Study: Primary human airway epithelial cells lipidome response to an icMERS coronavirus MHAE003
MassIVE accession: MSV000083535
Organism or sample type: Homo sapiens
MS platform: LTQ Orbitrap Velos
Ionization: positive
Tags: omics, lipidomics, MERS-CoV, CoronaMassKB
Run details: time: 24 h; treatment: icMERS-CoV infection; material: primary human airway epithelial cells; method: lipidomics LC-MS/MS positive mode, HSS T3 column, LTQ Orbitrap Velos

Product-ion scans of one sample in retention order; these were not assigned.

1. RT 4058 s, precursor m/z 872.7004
LOW, <5%	577.5469 590.5996 591.6633 616.4193 813.9713 814.9343 815.8730 817.9901 827.9944 838.0171 856.7587
MID, 5-20%	184.9753 617.6243 687.7520 855.0161
HIGH, 20-50%	855.8932
TOP, >50%	184.0451 688.8176

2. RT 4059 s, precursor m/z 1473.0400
MID, 5-20%	603.6823 618.6640 851.4594 877.6418 1191.8862 1455.1385
HIGH, 20-50%	604.8069 854.7242 869.4193 870.7010 880.5092 898.3578 903.7820 969.9979
TOP, >50%	853.6179 871.7109 881.7319 899.7802

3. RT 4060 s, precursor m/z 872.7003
LOW, <5%	578.6400 589.6555 590.6565 608.6322 615.7145 616.6309 634.4764 688.8800 774.7831 813.0587 814.8994 853.9479 855.8938
MID, 5-20%	184.9257 854.9362
TOP, >50%	184.0577 687.7784

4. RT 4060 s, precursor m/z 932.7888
MID, 5-20%	603.6505 605.7242 613.5905 615.7161 631.7284 641.7784 651.6731 872.7942 874.8950 898.9392 913.9934
HIGH, 20-50%	633.5170 879.8700 881.9008 915.9619
TOP, >50%	577.6361 897.8131 915.0518

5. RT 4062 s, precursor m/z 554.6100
MID, 5-20%	536.8828
TOP, >50%	535.8754

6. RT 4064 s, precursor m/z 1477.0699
MID, 5-20%	627.7257 854.5594
HIGH, 20-50%	601.7349 602.7648 849.7539 855.6157 872.7620 873.6449 877.7556 881.6987 882.6669 884.6602 899.6224
TOP, >50%	874.6204 875.6399 876.6390 901.6729 902.7325

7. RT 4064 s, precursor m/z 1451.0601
MID, 5-20%	573.6489 574.5962 855.6863 873.6249 874.6075 878.6918
HIGH, 20-50%	575.5885 576.6150 601.7441 602.6775 603.7162 847.6182 848.7084 877.6401
TOP, >50%	849.5898 850.5902 875.6332 876.7284

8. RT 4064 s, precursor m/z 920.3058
LOW, <5%	207.0314 209.0109 359.0267 737.6393
MID, 5-20%	146.9814 227.0215 285.0086 313.1130 355.0691 369.1209
HIGH, 20-50%	167.0549 281.0503 295.1023
TOP, >50%	149.0445 221.0837 225.0423 239.0942 299.0608

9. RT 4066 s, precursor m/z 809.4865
LOW, <5%	263.3275 305.3771 321.3158 418.4282 434.2253 436.4383 552.7916 626.6955 684.7905 753.8517 790.9573
MID, 5-20%	340.0417 749.7119 750.7003 792.0858 792.6937
HIGH, 20-50%	417.5078
TOP, >50%	435.5004

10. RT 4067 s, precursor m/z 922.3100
MID, 5-20%	184.0729 222.0839 223.0795 226.0422 227.0366 240.0949 241.0903 295.1027 300.0612 301.0585
HIGH, 20-50%	167.0550 281.0501 299.0606
TOP, >50%	149.0444 221.0836 225.0421 239.0941 552.6059

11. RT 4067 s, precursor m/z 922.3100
LOW, <5%	639.6713
MID, 5-20%	207.0258 222.1720 223.1530 281.0847 282.1512 283.0700 296.1354 297.1228 553.7571 862.8025 905.5341
HIGH, 20-50%	221.1006 295.1254 369.1837 370.2302 371.1722
TOP, >50%	552.7178

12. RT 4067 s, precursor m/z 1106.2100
LOW, <5%	298.3382 300.3269 301.3302 534.5966 536.6041
MID, 5-20%	296.3301 297.3335 535.5986
HIGH, 20-50%	552.6064 554.6123
TOP, >50%	553.6094

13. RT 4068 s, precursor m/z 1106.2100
LOW, <5%	555.5149
HIGH, 20-50%	554.6680
TOP, >50%	552.8678 553.7545

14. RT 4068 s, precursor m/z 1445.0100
MID, 5-20%	787.7317 853.6176
HIGH, 20-50%	573.5967 797.7134 824.1617 849.6151 869.6536 870.8313 1009.1318 1243.0323 1385.2007 1408.4987 1413.4266 1426.8151 1427.5583
TOP, >50%	867.6187 868.6681 871.6921

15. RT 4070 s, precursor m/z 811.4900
LOW, <5%	184.0411 753.7803 755.7136
MID, 5-20%	341.0666 342.0972 750.9919 751.6567 752.7589 793.1451
HIGH, 20-50%	340.0785 417.5053 418.4965 419.4955 793.9564 794.5966
TOP, >50%	435.4427 436.5216 437.4984

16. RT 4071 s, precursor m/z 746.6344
LOW, <5%	553.5902 604.8402 686.8979 727.9127 729.7694
MID, 5-20%	184.0798 728.8492
HIGH, 20-50%	605.6522
TOP, >50%	552.6970

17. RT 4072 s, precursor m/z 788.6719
LOW, <5%	95.0853 109.1009 121.1008 123.1164 124.9995 135.1164 185.0765 186.0770 237.2204 311.2566 491.4077 543.4393 545.4545
MID, 5-20%	517.4241 519.4394 547.4706
HIGH, 20-50%	552.6058
TOP, >50%	184.0727

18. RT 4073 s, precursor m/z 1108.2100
LOW, <5%	296.3297 297.3332 298.3366 536.6059
MID, 5-20%	552.6065 556.6187
TOP, >50%	553.6094 554.6126 555.6161

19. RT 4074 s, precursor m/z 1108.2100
MID, 5-20%	552.7416 556.6666
TOP, >50%	553.7373 554.7220 555.7020

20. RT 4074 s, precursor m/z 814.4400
MID, 5-20%	423.4398 451.4759 517.4875 547.5469 569.5162 779.8206
HIGH, 20-50%	364.3691 392.3647 519.5530 521.5404 543.5641 545.5695 573.5707 629.6426 795.9419 796.9137
TOP, >50%	184.0640 797.8242

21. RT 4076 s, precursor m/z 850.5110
MID, 5-20%	550.9745 575.7564 577.5793 624.7152 773.8802 775.7346 776.8907 785.2312 791.8964 793.8138 795.1287 815.8245 823.0397
HIGH, 20-50%	807.7625 831.9940 834.0331
TOP, >50%	576.6626 832.9244

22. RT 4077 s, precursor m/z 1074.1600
LOW, <5%	485.5712 497.5121 603.7874 638.6902 791.6750 833.8820 932.9038 933.7618 979.8583 1057.0553
MID, 5-20%	524.7237 1016.0338 1051.9872 1056.0088
HIGH, 20-50%	522.6889 550.8077 552.7684
TOP, >50%	487.5032

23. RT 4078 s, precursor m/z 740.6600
MID, 5-20%	521.5381 722.9183
HIGH, 20-50%	440.4675 441.4722 466.5112 467.5041 493.5573 496.5603 497.5475 550.6353 551.5938 723.7902
TOP, >50%	468.5218 469.5144 494.5434 495.5421 522.5648 523.5605

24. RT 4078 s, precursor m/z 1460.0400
HIGH, 20-50%	575.6266 805.5304 853.7770 856.4976 857.9008 871.9399 883.7596 894.7483 899.7506 923.0385 1122.0021 1246.3347 1320.2454 1328.6268 1432.8970 1443.2207
TOP, >50%	885.7427 1442.5021

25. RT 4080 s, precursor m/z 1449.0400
HIGH, 20-50%	550.6737 602.7019 820.6594 827.5758 840.7466 848.8987 850.6694 853.8651 856.6528 871.6569 900.8484 1309.3242 1312.9915 1421.5719
TOP, >50%	849.7094 855.6200 873.9091 874.6769

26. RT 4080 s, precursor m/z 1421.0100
HIGH, 20-50%	549.4364 606.7964 719.7030 827.6274 845.6847 853.6227 872.6260 873.7493 1024.9868 1367.8547 1403.4564
TOP, >50%	818.6594 847.6298 848.4819 871.6394 874.8887 1402.6010 1412.5188

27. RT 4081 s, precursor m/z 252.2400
LOW, <5%	113.1454 234.2362
MID, 5-20%	155.1774 195.2363
HIGH, 20-50%	138.1330 153.0900
TOP, >50%	180.2234

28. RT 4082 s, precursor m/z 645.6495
MID, 5-20%	323.3453 351.3926 365.4092 379.4456 407.4695 421.4920 435.4561 449.5245 463.5255 477.5656 491.5679 519.5502 533.7159 561.6754 587.6224 609.7407 628.4263
TOP, >50%	627.7316

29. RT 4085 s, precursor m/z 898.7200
LOW, <5%	185.0331 476.4298 504.4563 589.6450 613.6913 641.6345 786.8502 838.1270 838.9976 881.8809
MID, 5-20%	614.7703 615.6884 616.7355 634.6720 879.9812
HIGH, 20-50%	713.7567 880.9441
TOP, >50%	184.0391

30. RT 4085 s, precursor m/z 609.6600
MID, 5-20%	149.0445 239.0942 281.0493 353.3939 356.3892 418.9920 563.5958
HIGH, 20-50%	221.0841 285.0078 297.3334 299.0598 301.3285 352.3929 590.6556 591.6707
TOP, >50%	296.3303 300.3253 355.0688

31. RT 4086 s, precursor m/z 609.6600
LOW, <5%	282.2285 549.6863 553.5943
MID, 5-20%	281.0546 356.3534 357.3957 371.1925 563.9542 577.2195
HIGH, 20-50%	300.3318 592.7407
TOP, >50%	355.0479 590.8413 591.7485

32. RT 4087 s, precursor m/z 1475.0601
MID, 5-20%	576.6687 746.6135 790.6375 876.7361 901.8838 1065.8611 1088.9167 1192.0553 1457.2040
HIGH, 20-50%	603.6652 854.7458 855.5837 872.6334
TOP, >50%	853.6709 871.6300 881.6520 899.6635 900.6593

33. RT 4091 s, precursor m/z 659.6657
MID, 5-20%	281.2262 309.2813 323.2600 337.3609 351.3860 365.3714 393.4082 407.4008 421.4598 435.4139 449.4558 477.5509 491.5429 601.5679 603.7543 623.7111 640.8644
TOP, >50%	641.7421

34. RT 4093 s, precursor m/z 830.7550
LOW, <5%	185.0281 577.4993 578.4717 723.5205 773.8420 783.7959 785.0229 795.0096 795.9695
MID, 5-20%	574.6185 645.7911 770.9163 772.8153 812.0524 813.8153
TOP, >50%	184.0532 689.7205 812.9536

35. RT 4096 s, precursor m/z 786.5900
LOW, <5%	184.7791 364.3412 392.4010 395.4307 522.5612 552.6841 601.7567 645.8112 726.7628 727.8827 728.9159
MID, 5-20%	264.3264 502.5974 504.5573 767.9315 768.9023
HIGH, 20-50%	503.5794
TOP, >50%	184.0708

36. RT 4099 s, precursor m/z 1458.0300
HIGH, 20-50%	578.8329 579.7712 712.0176 768.9318 854.6831 859.8241 864.9890 865.7990 880.7786 881.8174 883.8365 1206.4194 1250.4794 1375.8854 1387.1680
TOP, >50%	852.7052 878.8007 1440.3662

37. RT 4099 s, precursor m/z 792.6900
MID, 5-20%	546.6438 607.6567 774.8552
HIGH, 20-50%	492.5272 493.5586 519.5773 547.5930 574.6349 575.6561 576.6441 577.6442
TOP, >50%	494.5572 495.5526 520.5634 521.5723 548.5913 549.6019 775.8063

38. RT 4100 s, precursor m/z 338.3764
LOW, <5%	221.0746 236.2385 250.2310
MID, 5-20%	72.0968 132.1500 153.1112 180.2095 184.2245 214.2729 239.2297 241.2138 263.3253 265.3181 266.2991 280.3030 282.3482
HIGH, 20-50%	278.3174
TOP, >50%	320.3361

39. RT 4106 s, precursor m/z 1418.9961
HIGH, 20-50%	760.7543 782.8291 796.7041 825.5237 832.6830 834.9150 843.7474 853.5925 1024.3562 1122.6333 1201.2891 1235.1401 1262.3430 1374.3667 1383.5183
TOP, >50%	844.7266 871.6698 1401.1462

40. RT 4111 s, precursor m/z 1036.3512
MID, 5-20%	392.3676 475.4174 698.7360 725.6875 740.8499 794.6569 980.1237
HIGH, 20-50%	450.5477 476.4218 561.7540 587.6806 629.7175 630.7648 895.9874 1021.3099
TOP, >50%	979.2540 1019.0072 1020.1542

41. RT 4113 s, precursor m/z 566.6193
LOW, <5%	521.6962
MID, 5-20%	267.2816 282.3472 296.3522 298.3369 536.6715 547.7470
HIGH, 20-50%	370.4337 549.6791
TOP, >50%	300.3623 548.7375

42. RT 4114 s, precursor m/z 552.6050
HIGH, 20-50%	535.7174
TOP, >50%	296.3746 534.7130

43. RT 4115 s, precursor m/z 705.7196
LOW, <5%	185.1169 365.3790 646.7536 647.6659 658.8105 659.8664
MID, 5-20%	366.4007 550.7028 564.7006 574.7682 579.5107 645.7361 669.7505 670.7244 686.8939
HIGH, 20-50%	184.0458 688.7704
TOP, >50%	687.8293

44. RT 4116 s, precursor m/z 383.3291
LOW, <5%	81.1068 95.1040 107.0589 109.0837 135.1626 177.2188 213.2113 229.1686 239.2297 285.3124 323.3283
MID, 5-20%	157.1013 163.1856 247.2733 253.2144 327.2248 366.4038
TOP, >50%	365.4086

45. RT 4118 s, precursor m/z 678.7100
LOW, <5%	354.3674 618.8259 649.9067 650.8953
MID, 5-20%	356.4402 366.4346 408.4499 642.9551 643.8610 659.8389
HIGH, 20-50%	323.3574 594.7560
TOP, >50%	660.8364 661.7786

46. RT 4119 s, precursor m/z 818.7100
MID, 5-20%	184.0575 519.5433 573.6182 577.5922 602.6461 783.8375 800.8822
HIGH, 20-50%	520.5327 521.6168 546.5532 548.5618 549.5561 574.6921 575.5720 603.6292
TOP, >50%	547.5546 633.6984 801.8397

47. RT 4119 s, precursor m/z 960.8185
LOW, <5%	627.7953 659.7045 661.7448 679.7256 705.7443 901.2078 903.0210
MID, 5-20%	641.6682 643.7378 707.8184 908.0424 927.0582 942.1370
HIGH, 20-50%	605.6533 909.9327 943.0447
TOP, >50%	925.9316 943.9791

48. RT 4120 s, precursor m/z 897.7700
MID, 5-20%	439.3892 440.4564 467.4530 468.5013 509.5250 550.5686 615.6459 712.8113 721.7982 738.8905 749.8123 838.0052 838.9164 839.9021 879.2070 880.8085
TOP, >50%	184.0286 879.9401

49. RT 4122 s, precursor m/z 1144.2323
MID, 5-20%	531.4968 541.5874 557.5836 558.6993 583.7172 788.8134 805.8622 891.7092 892.8132 938.1709 1030.0271 1084.0890 1112.1077 1126.2703 1127.1938
HIGH, 20-50%	552.7073 592.7509
TOP, >50%	1144.2239

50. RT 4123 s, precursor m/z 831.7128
MID, 5-20%	281.0451 355.1208 519.5962 548.6348 562.7659 576.6221 577.6401 708.8331 745.4742 776.7831 797.9351 800.9565
HIGH, 20-50%	184.0645 647.7857 691.7367 773.7998 815.8921
TOP, >50%	814.9253

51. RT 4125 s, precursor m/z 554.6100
MID, 5-20%	536.8022
TOP, >50%	535.8196

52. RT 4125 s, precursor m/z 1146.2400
MID, 5-20%	538.8328 542.6806 566.8052 580.7928 584.7744 585.6628 608.7210 789.6025 790.8372 893.6902 1074.1453 1088.0496 1128.1090 1129.1307
HIGH, 20-50%	552.7852 561.5984
TOP, >50%	594.7642 1114.0846

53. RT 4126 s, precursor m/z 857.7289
MID, 5-20%	538.6171 575.6569 601.6899 769.8557 797.9893 798.9606 799.9729 801.0352 812.1370 821.9990 825.9381 827.8286 840.9700
HIGH, 20-50%	184.0580 716.7823 801.8123 839.0592
TOP, >50%	839.9926

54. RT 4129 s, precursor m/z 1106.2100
LOW, <5%	296.3306 297.3338 300.8095 934.2313 1090.7926
HIGH, 20-50%	552.6059 554.6125
TOP, >50%	553.6089

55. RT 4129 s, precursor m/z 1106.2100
LOW, <5%	555.3558
HIGH, 20-50%	554.7111
TOP, >50%	552.7292 553.7430

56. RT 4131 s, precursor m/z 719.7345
LOW, <5%	645.8313 685.8497 691.8950
MID, 5-20%	184.0393 525.6731 577.6824 658.8722 659.6797 660.7264 661.7297 662.8010 663.7726 683.8132 684.7833
HIGH, 20-50%	700.8973 702.7623
TOP, >50%	578.6153 701.8289

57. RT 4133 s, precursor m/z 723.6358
MID, 5-20%	578.7899 596.5347 597.3362 606.9966 663.9111 664.7631 665.8007 679.5138 681.6395 687.7618 688.8425
HIGH, 20-50%	264.2891 599.5964 625.7711 662.7678
TOP, >50%	704.8527 705.7322 706.7671

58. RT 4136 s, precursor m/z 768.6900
LOW, <5%	493.5112 525.6169 750.8671
MID, 5-20%	494.5257 524.4988 549.6135 579.7121
HIGH, 20-50%	468.4907 469.5093 495.5318 496.5609 497.5332 521.5480 550.5973 751.7922
TOP, >50%	522.5714 523.5499 551.5984

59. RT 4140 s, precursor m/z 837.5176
LOW, <5%	181.2211 209.2161 446.5172 464.4550 550.6304 654.7312 778.0015 779.7498 780.8196 781.8397 794.9213 819.1045
MID, 5-20%	340.0590 778.7949 820.1257 820.7931
TOP, >50%	445.5368 463.5544

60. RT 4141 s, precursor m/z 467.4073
LOW, <5%	193.1486 409.4469
MID, 5-20%	95.1226 97.1267 111.1080 165.1372 184.1399 221.2528 365.3481 407.2463 408.3607
HIGH, 20-50%	109.0840 123.0455 155.1257 239.2127 449.4677
TOP, >50%	183.1304 211.2063
